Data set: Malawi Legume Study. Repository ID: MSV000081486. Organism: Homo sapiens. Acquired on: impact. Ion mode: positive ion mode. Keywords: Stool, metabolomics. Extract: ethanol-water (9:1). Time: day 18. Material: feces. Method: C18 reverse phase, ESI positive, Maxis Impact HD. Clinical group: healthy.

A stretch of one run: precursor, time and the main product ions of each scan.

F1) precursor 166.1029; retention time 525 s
<mass>82.029 122.060 124.087 125.072 125.109 142.964 148.091 149.090 150.104 166.099</mass>
<h>7 5 91 6 7 5 6 4 4 100</h>

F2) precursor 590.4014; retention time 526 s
<mass>81.033 117.089 175.132 186.122 215.149 587.480 587.549 588.435 588.556 590.401</mass>
<h>3 7 3 6 5 5 100 3 44 96</h>

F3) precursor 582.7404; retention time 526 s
<mass>117.090 175.132 186.126 187.128 233.173 244.164 273.185 284.805 291.212 313.203</mass>
<h>64 100 51 42 57 61 45 46 55 100</h>

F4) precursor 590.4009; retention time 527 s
<mass>117.092 175.131 184.890 186.120 215.141 248.161 302.209 587.549 588.554 590.403</mass>
<h>11 7 3 5 5 4 3 100 57 100</h>

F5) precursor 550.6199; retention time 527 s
<mass>169.033 172.044 204.155 269.108 284.812 298.346 299.199 299.339 399.036 547.357</mass>
<h>48 68 48 48 70 100 56 50 52 57</h>

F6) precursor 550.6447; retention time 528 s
<mass>87.045 90.981 203.131 212.040 249.888 298.348 299.346 381.167 408.450 464.031</mass>
<h>22 23 18 21 15 100 38 17 25 21</h>

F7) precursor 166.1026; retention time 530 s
<mass>80.944 120.083 124.064 124.088 125.070 125.089 148.084 149.085 149.104 151.017</mass>
<h>7 18 7 100 7 17 24 5 6 7</h>

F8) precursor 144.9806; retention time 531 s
<mass>85.038 121.966 122.966 123.965 131.963 144.983</mass>
<h>3 100 3 12 16 35</h>

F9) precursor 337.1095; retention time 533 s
<mass>85.101 90.981 148.054 184.174 209.095 212.203 249.141 293.041 320.326 335.073</mass>
<h>62 97 100 62 100 62 79 62 79 72</h>

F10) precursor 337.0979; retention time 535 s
<mass>104.007 169.031 191.065 217.116 224.055 239.223 281.174 293.306 335.186 335.221</mass>
<h>85 56 65 94 100 82 74 68 71 71</h>

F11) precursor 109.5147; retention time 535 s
<mass>84.080 88.004 97.013 98.010 106.016</mass>
<h>30 37 99 34 100</h>

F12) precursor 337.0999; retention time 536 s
<mass>100.068 168.041 197.117 203.108 211.098 239.083 280.161 319.137 335.171 337.103</mass>
<h>8 6 4 5 5 5 4 3 6 100</h>

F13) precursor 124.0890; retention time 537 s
<mass>83.060 96.060 103.080 124.088</mass>
<h>2 1 1 100</h>

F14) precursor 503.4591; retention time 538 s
<mass>147.020 165.014 169.033 184.886 243.847 270.882 320.864 320.877 501.335 503.458</mass>
<h>8 8 10 8 10 8 10 11 11 100</h>

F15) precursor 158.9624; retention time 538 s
<mass>90.976 98.059 100.056 117.945 117.960 133.972</mass>
<h>100 6 8 10 9 8</h>

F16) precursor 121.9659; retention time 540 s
<mass>81.044 94.063 95.065 98.943 121.967</mass>
<h>10 14 15 10 100</h>

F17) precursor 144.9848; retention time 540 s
<mass>121.967 122.969 123.964 131.963 144.981</mass>
<h>100 3 12 10 24</h>

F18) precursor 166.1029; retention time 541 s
<mass>84.044 85.041 94.957 120.068 124.038 124.087 125.075 148.071 148.088 166.100</mass>
<h>6 3 3 3 3 53 14 3 13 100</h>

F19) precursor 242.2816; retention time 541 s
<mass>85.100 184.887 194.093 196.975 202.138 202.894 233.902 242.285</mass>
<h>5 15 5 4 5 6 5 100</h>

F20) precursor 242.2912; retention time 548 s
<mass>95.085 107.969 121.101 184.892 201.110 213.100 216.024 226.137</mass>
<h>100 59 79 94 94 56 76 68</h>

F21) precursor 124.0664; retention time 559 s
<mass>83.060 84.054</mass>
<h>100 71</h>

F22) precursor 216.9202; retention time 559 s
<mass>80.949 81.070 82.947 90.976 122.044 147.069 148.085 174.094 177.112 200.123</mass>
<h>100 40 29 67 27 30 25 26 25 29</h>

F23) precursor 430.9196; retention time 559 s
<mass>90.976 158.964 171.123 181.087 204.112 226.951 227.023 275.046 428.308 429.284</mass>
<h>24 14 10 10 12 100 10 11 31 59</h>

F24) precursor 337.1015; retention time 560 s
<mass>80.947 167.051 169.036 198.999 237.130 265.102 326.886 327.049 335.220 337.104</mass>
<h>4 3 9 5 5 3 3 3 3 100</h>

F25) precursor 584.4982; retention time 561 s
<mass>90.981 233.024 234.969 263.954 299.157 399.942 502.163 514.952 582.387 582.869</mass>
<h>36 41 40 37 47 38 36 43 100 80</h>

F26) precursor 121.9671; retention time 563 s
<mass>80.057 103.960 121.966</mass>
<h>12 12 100</h>

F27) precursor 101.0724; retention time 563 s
<mass>83.086 101.071</mass>
<h>19 100</h>

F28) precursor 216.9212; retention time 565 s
<mass>80.949 90.974 128.106 131.070 161.090 168.875 173.988 175.113</mass>
<h>100 43 17 19 34 20 17 14</h>

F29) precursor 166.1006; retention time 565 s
<mass>80.949 82.065 83.048 83.066 84.044 121.078 124.088 125.084 148.112 166.097</mass>
<h>4 3 3 3 7 3 76 10 4 100</h>

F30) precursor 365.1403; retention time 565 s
<mass>89.017 90.978 158.967 168.038 184.892 226.954 227.968 319.071 363.217 365.136</mass>
<h>11 66 14 11 24 19 11 11 11 100</h>
